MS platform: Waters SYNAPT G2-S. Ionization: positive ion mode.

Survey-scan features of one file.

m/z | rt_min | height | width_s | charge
283.186 | 11.14 | 8.5e2 | 9 | -
332.332 | 11.19 | 8.5e3 | 9 | 1
314.341 | 11.19 | 1.6e3 | 7 | -
175.127 | 11.19 | 1.0e3 | 11 | -
400.348 | 11.23 | 1.8e6 | 11 | -
401.350 | 11.23 | 1.2e6 | 11 | 1
341.269 | 11.23 | 3.7e4 | 6 | 1
422.329 | 11.23 | 2.7e4 | 8 | 1
363.252 | 11.23 | 1.4e4 | 6 | -
85.021 | 11.23 | 6.7e3 | 9 | -
401.068 | 11.23 | 6.2e3 | 6 | -
414.362 | 11.23 | 5.2e3 | 6 | -
400.897 | 11.23 | 5.0e3 | 6 | -
239.234 | 11.23 | 2.3e3 | 6 | -
379.227 | 11.23 | 2.2e3 | 15 | 1
504.274 | 11.23 | 8.7e2 | 10 | -
401.380 | 11.26 | 5.0e3 | 8 | -
502.276 | 11.26 | 2.8e3 | 8 | -
401.260 | 11.26 | 1.2e3 | 8 | -
401.099 | 11.26 | 1.1e3 | 8 | -
438.303 | 11.29 | 5.5e3 | 10 | 1
322.180 | 11.29 | 9.1e2 | 13 | -
284.329 | 11.33 | 3.6e3 | 7 | -
149.017 | 11.33 | 3.0e3 | 7 | -
400.376 | 11.33 | 2.4e3 | 11 | -
251.161 | 11.33 | 1.2e3 | 13 | -
227.196 | 11.33 | 8.4e2 | 17 | -
372.349 | 11.36 | 4.1e3 | 9 | 1
283.262 | 11.36 | 1.7e3 | 9 | -
241.174 | 11.36 | 7.9e2 | 13 | -
414.363 | 11.42 | 2.9e5 | 7 | 1
839.320 | 11.42 | 1.8e3 | 28 | -
313.237 | 11.42 | 1.7e3 | 11 | -
200.196 | 11.45 | 3.9e3 | 9 | -
315.195 | 11.45 | 1.0e3 | 19 | -
327.078 | 11.48 | 2.6e4 | 8 | 1
349.061 | 11.48 | 2.8e3 | 6 | -
337.105 | 11.48 | 1.1e3 | 23 | -
102.947 | 11.48 | 7.2e2 | 53 | -
295.187 | 11.51 | 7.1e2 | 8 | -
111.084 | 11.60 | 1.2e3 | 9 | -
289.152 | 11.64 | 6.3e3 | 6 | -
98.977 | 11.64 | 4.9e3 | 6 | -
285.092 | 11.64 | 1.4e3 | 23 | -
241.881 | 11.64 | 1.1e3 | 32 | -
284.293 | 11.64 | 1.1e3 | 21 | -
195.169 | 11.64 | 7.6e2 | 11 | -
605.367 | 11.64 | 7.1e2 | 19 | -
181.117 | 11.64 | 6.9e2 | 13 | -
347.126 | 11.64 | 6.8e2 | 15 | -
211.105 | 11.67 | 3.6e3 | 8 | -
267.169 | 11.67 | 2.8e3 | 8 | -
155.041 | 11.67 | 2.4e3 | 10 | -
357.172 | 11.67 | 2.0e3 | 45 | 1
239.087 | 11.67 | 1.0e3 | 46 | -
435.205 | 11.67 | 8.4e2 | 10 | -
122.957 | 11.67 | 7.7e2 | 32 | -
293.208 | 11.67 | 7.3e2 | 32 | -
161.090 | 11.70 | 9.2e3 | 8 | -
235.165 | 11.70 | 8.4e3 | 8 | 1
249.182 | 11.70 | 5.7e3 | 8 | 1
133.058 | 11.70 | 2.7e3 | 8 | -
360.364 | 11.70 | 1.6e3 | 15 | -
176.114 | 11.70 | 1.5e3 | 6 | -
177.121 | 11.70 | 1.5e3 | 8 | -
283.078 | 11.70 | 1.3e3 | 26 | -
159.110 | 11.70 | 8.0e2 | 8 | -
207.169 | 11.70 | 6.9e2 | 23 | -
428.379 | 11.73 | 6.7e4 | 11 | 1
430.393 | 11.73 | 1.0e4 | 9 | 1
275.108 | 11.73 | 4.7e3 | 11 | -
209.149 | 11.73 | 1.9e3 | 9 | -
397.166 | 11.73 | 1.7e3 | 30 | 1
413.141 | 11.73 | 1.1e3 | 15 | 1
241.213 | 11.73 | 1.0e3 | 13 | -
263.196 | 11.73 | 8.8e2 | 21 | -
313.162 | 11.73 | 7.5e2 | 11 | -
609.393 | 11.73 | 7.2e2 | 8 | -
283.076 | 11.77 | 2.8e3 | 13 | 1
457.297 | 11.77 | 2.7e3 | 9 | -
565.366 | 11.77 | 2.0e3 | 11 | -
543.351 | 11.77 | 1.7e3 | 9 | -
479.284 | 11.77 | 1.1e3 | 21 | -
453.791 | 11.82 | 2.3e3 | 17 | -
499.323 | 11.82 | 2.3e3 | 9 | -
477.308 | 11.82 | 1.8e3 | 9 | -
105.062 | 11.82 | 1.4e3 | 11 | -
980.631 | 11.82 | 1.3e3 | 9 | -
521.839 | 11.82 | 1.2e3 | 9 | -
297.215 | 11.82 | 9.5e2 | 11 | -
892.576 | 11.86 | 6.0e3 | 9 | 1
355.226 | 11.86 | 4.0e3 | 11 | -
577.218 | 11.86 | 3.4e3 | 8 | 1
936.603 | 11.86 | 2.6e3 | 9 | 1
561.243 | 11.86 | 2.2e3 | 9 | 1
377.209 | 11.86 | 1.9e3 | 6 | -
556.287 | 11.86 | 1.8e3 | 6 | -
118.058 | 11.86 | 1.3e3 | 13 | -
257.187 | 11.86 | 1.2e3 | 6 | -
832.535 | 11.86 | 1.0e3 | 9 | -
495.252 | 11.86 | 9.8e2 | 15 | -
455.796 | 11.86 | 8.1e2 | 11 | -
442.395 | 11.89 | 6.6e4 | 6 | 1
365.138 | 11.89 | 3.7e4 | 8 | 1
848.546 | 11.89 | 8.6e3 | 8 | 1
381.113 | 11.89 | 8.5e3 | 8 | 1
325.213 | 11.89 | 5.0e3 | 10 | 1
163.069 | 11.89 | 4.0e3 | 10 | 1
105.026 | 11.89 | 2.9e3 | 10 | -
371.188 | 11.89 | 1.0e3 | 42 | -
480.284 | 11.89 | 7.8e2 | 11 | -
744.475 | 11.89 | 6.9e2 | 8 | -
804.517 | 11.92 | 8.2e3 | 8 | 1
309.203 | 11.92 | 1.0e3 | 10 | -
962.450 | 11.92 | 9.9e2 | 17 | -
760.489 | 11.96 | 3.5e3 | 9 | 1
620.453 | 11.96 | 1.5e3 | 9 | -
672.428 | 11.96 | 1.3e3 | 11 | -
345.247 | 11.96 | 1.2e3 | 13 | -
978.426 | 11.96 | 8.4e2 | 8 | 1
399.254 | 11.99 | 4.9e4 | 9 | -
421.238 | 11.99 | 2.0e4 | 9 | 1
505.192 | 11.99 | 1.3e4 | 9 | 1
489.218 | 11.99 | 1.3e4 | 9 | 1
395.210 | 11.99 | 1.1e4 | 9 | 1
437.212 | 11.99 | 1.1e4 | 7 | 1
299.160 | 11.99 | 8.1e3 | 13 | -
484.262 | 11.99 | 5.6e3 | 9 | -
532.394 | 11.99 | 5.6e3 | 7 | -
199.068 | 11.99 | 2.4e3 | 11 | -
225.107 | 11.99 | 2.3e3 | 9 | -
467.234 | 11.99 | 1.9e3 | 11 | -
177.085 | 11.99 | 1.6e3 | 13 | -
716.459 | 11.99 | 1.1e3 | 15 | -
225.085 | 11.99 | 6.9e2 | 7 | -
335.126 | 12.04 | 5.7e4 | 9 | 1
351.100 | 12.04 | 2.2e4 | 9 | 1
444.338 | 12.04 | 1.1e4 | 7 | -
405.265 | 12.04 | 1.0e4 | 7 | -
488.366 | 12.04 | 7.8e3 | 9 | 1
383.282 | 12.04 | 7.5e3 | 7 | -
427.310 | 12.04 | 7.2e3 | 7 | -
271.151 | 12.04 | 6.2e3 | 7 | -
313.235 | 12.04 | 4.0e3 | 9 | -
377.211 | 12.04 | 3.7e3 | 7 | -
453.791 | 12.04 | 2.8e3 | 9 | -
269.206 | 12.04 | 2.2e3 | 9 | -
471.338 | 12.04 | 2.1e3 | 7 | -
400.309 | 12.04 | 2.0e3 | 7 | -
227.124 | 12.04 | 1.9e3 | 9 | -
315.180 | 12.04 | 1.6e3 | 13 | -
91.047 | 12.04 | 1.5e3 | 9 | -
121.058 | 12.04 | 1.3e3 | 7 | -
329.209 | 12.04 | 1.3e3 | 15 | -
493.320 | 12.04 | 9.6e2 | 7 | -
251.162 | 12.04 | 9.5e2 | 13 | -
133.079 | 12.04 | 7.6e2 | 11 | -
219.169 | 12.08 | 1.5e3 | 11 | -
301.140 | 12.18 | 2.8e4 | 9 | 1
149.017 | 12.18 | 1.0e4 | 9 | 1
317.114 | 12.18 | 3.7e3 | 7 | -
163.032 | 12.18 | 1.5e3 | 9 | -
121.022 | 12.18 | 1.3e3 | 13 | -
273.183 | 12.21 | 6.6e3 | 13 | -
243.880 | 12.27 | 1.2e3 | 112 | -
255.229 | 12.27 | 1.0e3 | 13 | -
277.211 | 12.27 | 8.4e2 | 27 | -
746.551 | 12.30 | 3.3e3 | 6 | -
191.138 | 12.30 | 9.3e2 | 11 | -
181.117 | 12.30 | 9.2e2 | 17 | -
790.579 | 12.30 | 9.1e2 | 11 | -
702.521 | 12.33 | 6.0e3 | 8 | 1
658.493 | 12.36 | 9.0e3 | 9 | 1
679.419 | 12.36 | 7.3e2 | 7 | -
575.116 | 12.40 | 1.3e4 | 9 | 1
614.463 | 12.40 | 9.8e3 | 9 | 1
592.142 | 12.40 | 7.5e3 | 7 | 1
570.435 | 12.40 | 7.4e3 | 9 | 1
597.098 | 12.40 | 6.8e3 | 9 | 1
613.073 | 12.40 | 5.4e3 | 7 | 1
810.587 | 12.40 | 1.4e3 | 9 | 1
182.184 | 12.40 | 8.5e2 | 72 | -
635.391 | 12.40 | 7.8e2 | 9 | -
526.405 | 12.45 | 6.0e3 | 7 | -
766.557 | 12.45 | 2.6e3 | 11 | 1
571.436 | 12.45 | 2.1e3 | 13 | -
227.197 | 12.49 | 5.2e3 | 11 | 1
722.527 | 12.49 | 3.2e3 | 9 | -
678.498 | 12.49 | 2.7e3 | 11 | -
668.636 | 12.49 | 1.2e3 | 38 | -
438.351 | 12.49 | 9.2e2 | 13 | -
669.642 | 12.49 | 8.7e2 | 30 | -
483.378 | 12.49 | 6.8e2 | 22 | -
634.470 | 12.52 | 3.2e3 | 8 | 1
598.518 | 12.52 | 1.4e3 | 8 | 1
590.440 | 12.55 | 3.3e3 | 8 | 1
228.228 | 12.55 | 1.6e3 | 15 | -
368.427 | 12.59 | 5.7e3 | 9 | -
283.223 | 12.59 | 4.0e3 | 9 | -
546.412 | 12.59 | 3.9e3 | 9 | 1
327.251 | 12.59 | 3.1e3 | 9 | -
502.383 | 12.59 | 2.6e3 | 11 | 1
117.063 | 12.59 | 2.4e3 | 9 | -
270.276 | 12.59 | 2.1e3 | 7 | -
343.224 | 12.59 | 1.1e3 | 9 | -
315.176 | 12.59 | 1.0e3 | 20 | -
291.230 | 12.59 | 8.1e2 | 32 | -
331.225 | 12.62 | 3.0e3 | 11 | 1
670.545 | 12.62 | 1.8e3 | 11 | -
458.354 | 12.62 | 1.5e3 | 11 | -
375.253 | 12.62 | 1.3e3 | 15 | -
255.208 | 12.62 | 1.2e3 | 9 | -
441.328 | 12.62 | 1.2e3 | 13 | -
397.298 | 12.62 | 9.8e2 | 13 | -
419.281 | 12.62 | 9.4e2 | 11 | -
271.151 | 12.62 | 8.7e2 | 13 | -
329.188 | 12.62 | 8.7e2 | 15 | -
227.122 | 12.62 | 8.1e2 | 15 | -
313.214 | 12.68 | 1.8e3 | 30 | -
550.442 | 12.68 | 7.7e2 | 17 | -
668.640 | 12.70 | 1.1e3 | 32 | -
864.560 | 12.70 | 8.5e2 | 13 | -
614.498 | 12.70 | 7.8e2 | 11 | -
435.204 | 12.70 | 7.2e2 | 22 | -
638.625 | 12.74 | 2.2e3 | 18 | 1
273.219 | 12.74 | 7.1e2 | 17 | -
309.203 | 12.77 | 8.3e3 | 9 | 1
708.584 | 12.77 | 1.7e3 | 26 | -
192.154 | 12.77 | 8.5e2 | 55 | -
282.278 | 12.77 | 7.1e2 | 32 | -
642.458 | 12.80 | 9.4e2 | 9 | -
928.737 | 12.89 | 8.7e2 | 11 | 1
716.574 | 12.89 | 7.4e2 | 17 | -
190.102 | 12.89 | 6.9e2 | 13 | -
297.238 | 12.93 | 5.4e3 | 11 | -
928.725 | 12.93 | 1.1e3 | 11 | 1
709.587 | 12.93 | 7.6e2 | 23 | -
251.043 | 12.96 | 6.7e3 | 6 | -
100.949 | 12.96 | 4.2e3 | 77 | -
124.957 | 12.96 | 2.1e3 | 46 | -
228.228 | 12.96 | 2.0e3 | 10 | -
644.513 | 12.96 | 1.4e3 | 6 | -
137.075 | 12.96 | 1.4e3 | 23 | -
688.541 | 12.96 | 8.7e2 | 8 | -
98.954 | 12.99 | 1.1e4 | 67 | -
139.981 | 12.99 | 7.6e3 | 60 | 1
99.962 | 12.99 | 1.8e3 | 63 | -
165.985 | 12.99 | 1.1e3 | 26 | -
102.947 | 12.99 | 8.2e2 | 42 | -
283.261 | 12.99 | 7.0e2 | 63 | -
556.455 | 13.03 | 2.5e3 | 9 | -
103.948 | 13.03 | 1.7e3 | 115 | -
672.545 | 13.03 | 1.2e3 | 11 | -
99.505 | 13.03 | 1.2e3 | 40 | -
170.091 | 13.03 | 8.0e2 | 23 | -
512.425 | 13.06 | 3.8e3 | 9 | -
311.256 | 13.06 | 1.8e3 | 15 | 1
105.947 | 13.06 | 1.1e3 | 55 | -
229.138 | 13.06 | 9.3e2 | 38 | -
236.164 | 13.06 | 7.6e2 | 92 | -
126.953 | 13.06 | 7.5e2 | 51 | -
250.174 | 13.06 | 7.0e2 | 38 | -
363.312 | 13.12 | 8.2e3 | 7 | -
341.267 | 13.12 | 5.5e3 | 9 | -
407.340 | 13.12 | 4.1e3 | 9 | -
357.242 | 13.12 | 3.9e3 | 9 | -
144.975 | 13.12 | 1.3e3 | 122 | -
195.117 | 13.12 | 1.1e3 | 11 | -
298.241 | 13.12 | 1.1e3 | 15 | -
664.531 | 13.12 | 1.0e3 | 36 | 2
171.143 | 13.12 | 9.9e2 | 94 | -
823.344 | 13.12 | 8.1e2 | 118 | -
89.052 | 13.12 | 7.2e2 | 7 | -
122.957 | 13.12 | 7.2e2 | 36 | -
113.957 | 13.15 | 1.3e3 | 54 | -
145.948 | 13.15 | 6.8e2 | 63 | -
663.473 | 13.18 | 1.5e3 | 55 | 1
489.219 | 13.18 | 1.5e3 | 31 | -
115.957 | 13.18 | 1.3e3 | 59 | -
522.607 | 13.18 | 1.1e3 | 23 | -
101.957 | 13.18 | 8.4e2 | 42 | -
305.245 | 13.18 | 7.9e2 | 15 | -
141.977 | 13.22 | 3.0e3 | 84 | -
140.988 | 13.22 | 7.9e2 | 48 | -
684.509 | 13.22 | 7.3e2 | 8 | -
100.503 | 13.22 | 6.9e2 | 52 | -
269.097 | 13.25 | 2.2e5 | 9 | 1
241.065 | 13.25 | 5.9e3 | 9 | 1
184.028 | 13.25 | 1.9e3 | 11 | -
213.032 | 13.25 | 1.6e3 | 7 | -
225.033 | 13.25 | 1.5e3 | 9 | -
197.037 | 13.25 | 1.4e3 | 9 | -
143.952 | 13.25 | 1.4e3 | 77 | -
90.500 | 13.25 | 9.6e2 | 44 | -
640.484 | 13.25 | 7.6e2 | 7 | -
268.088 | 13.25 | 7.5e2 | 15 | -
606.484 | 13.25 | 6.9e2 | 34 | -
111.084 | 13.31 | 5.4e3 | 93 | -
110.064 | 13.31 | 5.3e3 | 78 | -
151.091 | 13.31 | 5.0e3 | 100 | -
112.080 | 13.31 | 4.8e3 | 101 | -
155.123 | 13.31 | 3.2e3 | 103 | -
137.076 | 13.31 | 2.5e3 | 79 | -
97.961 | 13.31 | 2.3e3 | 61 | -
194.135 | 13.31 | 1.9e3 | 81 | -
180.119 | 13.31 | 1.6e3 | 73 | -
204.119 | 13.31 | 1.4e3 | 27 | -
114.096 | 13.31 | 1.4e3 | 9 | -
96.953 | 13.31 | 1.1e3 | 52 | -
140.075 | 13.31 | 1.1e3 | 81 | -
141.952 | 13.31 | 1.1e3 | 50 | -
189.109 | 13.31 | 1.0e3 | 36 | -
87.997 | 13.31 | 8.3e2 | 13 | -
169.139 | 13.31 | 8.0e2 | 52 | -
243.131 | 13.31 | 7.4e2 | 63 | -
228.265 | 13.31 | 7.2e2 | 36 | -
526.403 | 13.31 | 6.8e2 | 15 | -
884.702 | 13.34 | 2.3e3 | 23 | 1
139.091 | 13.34 | 1.1e3 | 111 | -
761.592 | 13.34 | 9.6e2 | 25 | -
466.544 | 13.34 | 8.4e2 | 10 | -
948.771 | 13.34 | 8.2e2 | 44 | -
730.589 | 13.37 | 1.1e3 | 17 | -
612.519 | 13.37 | 7.8e2 | 10 | -
311.255 | 13.41 | 8.6e3 | 13 | 1
355.283 | 13.41 | 1.3e3 | 15 | -
442.307 | 13.41 | 1.2e3 | 75 | -
327.229 | 13.44 | 1.6e3 | 13 | -
568.490 | 13.44 | 1.1e3 | 9 | -
371.257 | 13.44 | 9.7e2 | 15 | -
524.464 | 13.47 | 8.3e2 | 11 | -
427.311 | 13.47 | 7.9e2 | 29 | -
593.361 | 13.47 | 7.1e2 | 52 | -
664.555 | 13.53 | 1.4e3 | 21 | 1
256.260 | 13.57 | 2.6e3 | 11 | -
419.379 | 13.57 | 1.2e3 | 13 | -
703.570 | 13.57 | 9.6e2 | 38 | -
337.235 | 13.57 | 9.4e2 | 19 | -
115.957 | 13.57 | 7.4e2 | 31 | -
114.084 | 13.57 | 7.0e2 | 44 | -
745.615 | 13.60 | 7.2e2 | 33 | -
340.322 | 13.63 | 1.8e3 | 6 | -
494.575 | 13.63 | 1.6e3 | 9 | 1
167.123 | 13.63 | 1.2e3 | 73 | -
181.103 | 13.63 | 1.2e3 | 53 | -
570.435 | 13.63 | 9.7e2 | 71 | -
150.096 | 13.67 | 2.2e3 | 107 | -
536.176 | 13.67 | 1.3e3 | 32 | -
128.111 | 13.67 | 7.9e2 | 56 | -
70.058 | 13.67 | 7.7e2 | 34 | -
193.103 | 13.67 | 7.3e2 | 31 | -
270.277 | 13.70 | 2.1e4 | 9 | -
441.303 | 13.70 | 4.2e3 | 84 | -
537.178 | 13.70 | 7.4e2 | 29 | -
684.594 | 13.70 | 7.4e2 | 44 | -
181.139 | 13.70 | 7.4e2 | 50 | -
840.670 | 13.76 | 3.9e3 | 17 | 1
282.277 | 13.76 | 1.8e3 | 11 | -
445.395 | 13.76 | 1.5e3 | 7 | -
788.634 | 13.76 | 1.2e3 | 7 | 1
451.309 | 13.76 | 7.9e2 | 15 | -
932.795 | 13.76 | 7.4e2 | 69 | -
640.604 | 13.79 | 3.3e3 | 9 | -
192.119 | 13.79 | 2.4e3 | 88 | -
177.107 | 13.79 | 2.0e3 | 47 | -
133.057 | 13.79 | 1.3e3 | 75 | -
548.438 | 13.79 | 1.0e3 | 13 | 2
550.640 | 13.82 | 7.8e3 | 17 | 1
610.593 | 13.82 | 2.4e3 | 10 | 1
677.458 | 13.82 | 1.0e3 | 23 | -
125.075 | 13.82 | 8.9e2 | 51 | -
111.071 | 13.86 | 1.1e3 | 44 | -
123.085 | 13.86 | 8.9e2 | 48 | -
125.100 | 13.86 | 8.4e2 | 86 | -
413.270 | 13.89 | 7.9e3 | 11 | 1
429.245 | 13.89 | 4.4e3 | 11 | 1
457.279 | 13.89 | 2.6e3 | 98 | 1
134.064 | 13.89 | 1.9e3 | 69 | -
97.069 | 13.89 | 1.1e3 | 78 | -
173.075 | 13.89 | 9.0e2 | 69 | -
215.100 | 13.89 | 8.2e2 | 19 | -
747.579 | 13.89 | 8.0e2 | 17 | -
231.131 | 13.89 | 7.9e2 | 80 | -
220.151 | 13.89 | 7.4e2 | 31 | -
191.123 | 13.89 | 7.0e2 | 90 | -
393.301 | 13.92 | 1.0e4 | 11 | 1
409.275 | 13.92 | 4.1e3 | 11 | 1
138.096 | 13.92 | 2.6e3 | 43 | -
149.016 | 13.92 | 1.7e3 | 13 | -
148.080 | 13.92 | 1.4e3 | 96 | -
551.516 | 13.92 | 1.3e3 | 48 | -
147.060 | 13.92 | 9.3e2 | 23 | -
149.076 | 13.98 | 3.5e3 | 82 | 1
175.092 | 13.98 | 2.1e3 | 76 | -
494.574 | 13.98 | 1.9e3 | 13 | -
190.103 | 13.98 | 1.7e3 | 59 | -
174.084 | 13.98 | 1.5e3 | 59 | -
179.124 | 13.98 | 1.2e3 | 81 | -
217.116 | 13.98 | 1.1e3 | 42 | -
113.064 | 13.98 | 9.2e2 | 21 | -
